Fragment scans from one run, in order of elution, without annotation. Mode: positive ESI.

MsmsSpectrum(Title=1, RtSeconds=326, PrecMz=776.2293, mz=np.array([147.066,184.073,207.032,221.085,223.063,267.000,281.051,297.083,341.018,355.070,371.101,389.110,415.035,429.089,445.120,503.107,519.138,593.452,717.447,725.161,741.194,776.228]), abundance=np.array([2.02,2.70,3.32,2.55,12.57,11.05,33.52,13.76,28.08,67.38,78.91,6.18,5.36,43.31,44.90,31.54,12.13,10.05,11.05,2.24,32.62,100.00]))

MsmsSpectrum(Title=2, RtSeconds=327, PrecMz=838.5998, mz=np.array([184.073,694.446,753.523,755.537,780.545,838.598]), abundance=np.array([10.74,4.23,20.57,2.91,100.00,36.69]))

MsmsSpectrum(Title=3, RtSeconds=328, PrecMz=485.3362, mz=np.array([59.064,219.068,402.167,467.342,467.356,467.459]), abundance=np.array([100.00,13.03,8.83,35.68,16.65,28.55]))

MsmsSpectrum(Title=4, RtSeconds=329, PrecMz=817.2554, mz=np.array([59.064,179.105,184.073,219.174,220.180,730.537,800.520,817.257]), abundance=np.array([10.23,1.17,5.57,3.24,1.05,48.88,1.64,100.00]))

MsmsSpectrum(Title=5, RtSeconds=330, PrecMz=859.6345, mz=np.array([100.114,301.142,413.267,469.346,599.495,623.490,731.538,777.520,842.556]), abundance=np.array([2.24,2.30,100.00,28.35,2.74,2.36,2.49,5.66,2.31]))

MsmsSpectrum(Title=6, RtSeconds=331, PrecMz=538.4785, mz=np.array([88.113,149.099,165.091,184.077,215.146,265.183,293.215,321.246,335.251,391.322,409.306,409.339,413.258,451.378,485.472,497.269,503.411,503.434,503.461,521.432,521.541,538.477]), abundance=np.array([93.36,4.09,12.71,3.03,4.91,7.28,5.74,8.01,8.18,13.26,6.78,28.25,24.98,100.00,4.92,4.98,2.51,7.52,12.52,5.10,5.10,79.59]))

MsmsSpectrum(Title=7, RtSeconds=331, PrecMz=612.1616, mz=np.array([207.036,223.062,227.201,255.233,267.000,281.051,283.050,283.264,297.084,299.060,311.299,353.950,355.070,356.071,371.095,373.075,400.996,415.041,489.047,496.253,505.084,552.312,552.333,595.117,595.137,612.165]), abundance=np.array([10.12,14.83,4.99,7.74,17.38,56.88,2.78,13.23,34.74,2.15,6.57,1.56,75.59,6.24,22.31,11.19,4.97,3.37,10.97,3.69,5.58,5.83,3.89,21.34,35.89,100.00]))

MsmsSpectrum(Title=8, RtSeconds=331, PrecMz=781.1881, mz=np.array([184.073,185.075,358.070,373.096,746.182,781.188]), abundance=np.array([61.96,8.33,2.54,2.85,4.23,100.00]))

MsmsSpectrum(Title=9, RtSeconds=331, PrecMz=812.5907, mz=np.array([184.073,625.505,626.524,627.524,693.452,752.510,754.531,794.592]), abundance=np.array([14.04,3.50,2.92,14.01,4.20,12.59,100.00,2.63]))

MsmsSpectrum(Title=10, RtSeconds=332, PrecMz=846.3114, mz=np.array([88.113,155.009,179.105,184.071,194.112,219.175,413.265,417.241,429.371,566.196,616.183,618.228,643.474,663.534,731.524,735.060,752.489,752.526,754.548,764.508,768.495,787.404,787.448,787.470,787.501,788.480,788.498,788.547,788.571,790.481,811.503,815.489,824.487,828.524,829.555,846.312]), abundance=np.array([27.21,2.08,12.18,17.52,1.55,2.75,3.40,2.28,3.46,4.42,8.30,2.77,5.65,2.87,6.53,10.58,5.10,24.21,4.59,7.19,1.54,3.13,9.38,4.69,17.20,4.70,3.13,4.70,2.61,3.13,3.18,6.37,5.33,2.67,13.38,100.00]))

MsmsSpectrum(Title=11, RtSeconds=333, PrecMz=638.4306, mz=np.array([88.113,223.051,279.111,335.179,453.124,509.183,565.245,621.310,638.433]), abundance=np.array([23.69,2.31,2.24,2.20,3.46,13.75,10.93,71.63,100.00]))

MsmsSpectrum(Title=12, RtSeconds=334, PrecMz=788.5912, mz=np.array([184.073,730.535]), abundance=np.array([15.44,100.00]))

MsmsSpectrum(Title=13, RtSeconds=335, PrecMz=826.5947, mz=np.array([184.073,621.486,643.466,767.459,768.553,808.586]), abundance=np.array([21.14,7.60,82.98,100.00,5.97,67.53]))

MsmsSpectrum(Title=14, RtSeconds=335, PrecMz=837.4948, mz=np.array([165.089,166.095,184.075,355.066,429.367,430.093,430.356,430.381,447.361,489.056,569.459,580.118,651.528,651.539,652.535,652.564,654.587,693.439,720.467,750.504,750.557,752.493,752.523,777.469,777.519,778.533,779.514,779.548,779.609,780.534,793.504,802.109,802.139,819.580,819.596,819.610]), abundance=np.array([42.27,6.17,29.95,9.81,32.80,11.23,6.05,45.35,9.25,9.67,12.92,7.53,7.97,6.91,72.33,6.12,6.39,19.74,15.65,5.71,72.46,28.84,100.00,6.97,5.23,17.43,10.76,61.03,11.63,6.98,5.28,12.38,14.15,17.89,14.61,8.94]))

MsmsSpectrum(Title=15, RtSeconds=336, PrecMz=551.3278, mz=np.array([327.078,383.140,439.203,495.265,551.324]), abundance=np.array([18.29,29.64,67.68,44.56,100.00]))

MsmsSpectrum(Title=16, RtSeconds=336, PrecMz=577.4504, mz=np.array([59.062,88.111,560.388,577.443]), abundance=np.array([12.54,1.39,14.04,100.00]))

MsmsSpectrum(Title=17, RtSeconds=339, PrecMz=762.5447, mz=np.array([184.074,308.288,449.261,573.488,579.498,615.182,621.486,703.474,703.499,703.580,704.498,704.580,727.523,745.557,762.554]), abundance=np.array([9.70,0.68,0.72,4.74,2.23,0.88,29.39,2.26,1.22,0.77,0.94,12.74,0.61,0.74,100.00]))

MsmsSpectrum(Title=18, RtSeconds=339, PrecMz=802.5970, mz=np.array([203.143,204.147,219.174,220.177,617.337,619.466,673.400,729.466,743.458,785.525,799.986]), abundance=np.array([6.92,2.69,100.00,72.61,2.13,3.48,2.70,12.39,3.71,49.85,4.17]))

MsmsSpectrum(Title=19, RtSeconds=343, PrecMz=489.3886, mz=np.array([131.086,137.096,149.096,165.091,177.090,191.143,233.152,289.217,303.230,345.277,359.295,373.308,383.370,401.378,411.361,429.372,489.393]), abundance=np.array([3.66,2.54,3.34,4.03,13.17,3.08,2.44,1.29,2.24,1.70,2.00,3.28,2.21,2.60,1.79,62.45,100.00]))

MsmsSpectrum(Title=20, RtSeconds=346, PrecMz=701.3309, mz=np.array([124.998,184.072]), abundance=np.array([8.32,100.00]))

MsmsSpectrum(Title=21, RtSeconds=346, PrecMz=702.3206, mz=np.array([184.074,429.084]), abundance=np.array([100.00,10.66]))

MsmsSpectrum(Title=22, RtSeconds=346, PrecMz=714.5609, mz=np.array([184.073,520.508,542.489,543.493,573.487,666.481,667.483,703.573,704.578,714.550]), abundance=np.array([31.88,2.46,18.48,2.13,8.11,36.18,4.53,100.00,10.94,30.69]))

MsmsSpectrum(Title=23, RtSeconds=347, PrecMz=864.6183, mz=np.array([184.073,264.268,265.272,520.507,521.512,522.513,806.566,846.616,864.623]), abundance=np.array([9.24,2.43,2.12,3.69,6.74,9.23,100.00,24.02,44.97]))

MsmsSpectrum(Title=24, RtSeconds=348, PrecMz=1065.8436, mz=np.array([184.073,542.491,666.480,703.573,704.573,725.549,1065.846]), abundance=np.array([12.66,2.89,10.08,100.00,4.93,67.33,30.64]))

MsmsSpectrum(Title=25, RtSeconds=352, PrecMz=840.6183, mz=np.array([184.074,782.566,840.615]), abundance=np.array([10.58,100.00,27.03]))

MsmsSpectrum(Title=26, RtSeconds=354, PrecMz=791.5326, mz=np.array([184.074,185.076,369.351,370.354,386.376,404.390,405.391,595.468,608.444,608.473,621.484,650.506,704.576,719.471,732.463,732.516,732.545,733.557,745.469,751.571,752.574,753.583,754.542,778.533,779.541,782.570,783.568]), abundance=np.array([80.20,8.22,100.00,98.50,3.27,38.27,37.95,6.44,3.44,14.52,3.53,7.12,4.72,8.10,16.71,4.04,3.59,82.05,8.79,10.11,9.38,4.49,3.99,57.52,7.63,12.03,10.40]))

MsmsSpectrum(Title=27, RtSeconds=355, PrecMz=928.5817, mz=np.array([625.524,651.529,911.556,925.528,928.583]), abundance=np.array([2.93,100.00,14.39,2.27,39.55]))

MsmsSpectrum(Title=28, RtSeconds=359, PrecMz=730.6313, mz=np.array([125.001,184.073,185.076,712.582,728.262]), abundance=np.array([3.08,100.00,27.69,7.69,3.18]))

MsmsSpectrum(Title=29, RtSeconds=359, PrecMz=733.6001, mz=np.array([86.099,125.001,184.073,185.076,731.213]), abundance=np.array([2.82,6.60,100.00,45.81,8.67]))

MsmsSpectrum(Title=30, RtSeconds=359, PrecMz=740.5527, mz=np.array([184.073,599.500,681.500,740.545]), abundance=np.array([12.49,59.62,1.40,100.00]))

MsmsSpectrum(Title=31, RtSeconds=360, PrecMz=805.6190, mz=np.array([146.982,184.073,413.271,414.274,415.270,600.490,621.489,622.486,732.561,745.480,746.479,782.570,787.616,805.611]), abundance=np.array([0.56,18.91,0.91,1.36,0.95,0.55,0.92,5.41,1.79,1.39,6.84,4.19,0.64,100.00]))

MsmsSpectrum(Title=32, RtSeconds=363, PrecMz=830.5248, mz=np.array([184.073,625.508,645.486,646.487,647.492,770.482,771.486,772.573,806.565]), abundance=np.array([8.14,8.52,6.98,18.38,79.04,12.13,100.00,4.02,4.16]))

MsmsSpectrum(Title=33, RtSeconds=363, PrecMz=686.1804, mz=np.array([207.032,223.064,266.997,281.051,297.081,341.017,355.070,371.100,373.082,429.090,669.156,686.182]), abundance=np.array([3.59,10.88,5.02,21.23,10.05,5.16,53.66,28.47,4.19,10.85,2.56,100.00]))

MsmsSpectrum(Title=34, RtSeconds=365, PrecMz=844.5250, mz=np.array([120.023,184.073,529.307,610.515,627.535,661.401,661.418,661.434,757.556,758.568,761.579,785.448,785.577,786.575,786.605,827.532,827.559,841.883,844.519]), abundance=np.array([0.62,4.68,0.62,0.76,1.68,1.46,0.56,1.03,2.23,8.27,0.89,14.27,1.26,7.01,0.87,0.78,0.93,0.56,100.00]))

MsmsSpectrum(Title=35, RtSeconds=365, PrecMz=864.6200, mz=np.array([184.074,522.523,540.535,806.567,864.620]), abundance=np.array([9.04,7.31,16.72,100.00,44.21]))

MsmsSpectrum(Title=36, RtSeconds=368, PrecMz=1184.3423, mz=np.array([184.069,621.474,621.502,745.475,745.506,747.492,758.571,780.539,781.561,782.566,783.570,784.590,793.600,804.547,805.536,805.572,806.538,1184.337]), abundance=np.array([6.79,3.05,2.03,10.49,2.22,2.55,6.41,3.90,9.11,83.15,4.89,3.91,2.62,100.00,22.13,3.30,3.31,35.03]))

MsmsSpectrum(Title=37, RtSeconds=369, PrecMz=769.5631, mz=np.array([184.074,502.330,575.505,597.483,721.475,758.565,759.575,760.577,761.571,762.576]), abundance=np.array([23.41,2.02,3.15,11.60,15.87,100.00,12.89,4.42,6.83,3.60]))

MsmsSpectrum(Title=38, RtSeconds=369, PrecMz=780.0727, mz=np.array([184.074,185.077,575.500,597.486,721.476,758.566,759.570,760.574]), abundance=np.array([47.12,7.43,2.31,8.94,11.32,62.99,100.00,53.03]))

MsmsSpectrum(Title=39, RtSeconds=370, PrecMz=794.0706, mz=np.array([125.000,184.074,185.076,186.081,604.549,605.540,621.488,622.495,745.468,745.494,746.479,746.513,758.566,758.582,759.562,760.559,760.579,761.551,761.571,771.486,780.519,780.560,782.545,782.567,782.596,783.571,784.556,794.060]), abundance=np.array([3.62,100.00,11.80,3.74,4.19,3.06,7.56,4.97,7.03,3.63,4.54,2.04,4.57,4.57,5.72,11.10,9.85,2.29,5.50,2.77,4.41,14.15,12.20,17.88,6.39,42.31,5.81,2.81]))

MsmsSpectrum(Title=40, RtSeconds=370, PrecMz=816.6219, mz=np.array([184.073,758.567]), abundance=np.array([13.72,100.00]))

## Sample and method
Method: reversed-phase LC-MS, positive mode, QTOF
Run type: pooled QC
Study: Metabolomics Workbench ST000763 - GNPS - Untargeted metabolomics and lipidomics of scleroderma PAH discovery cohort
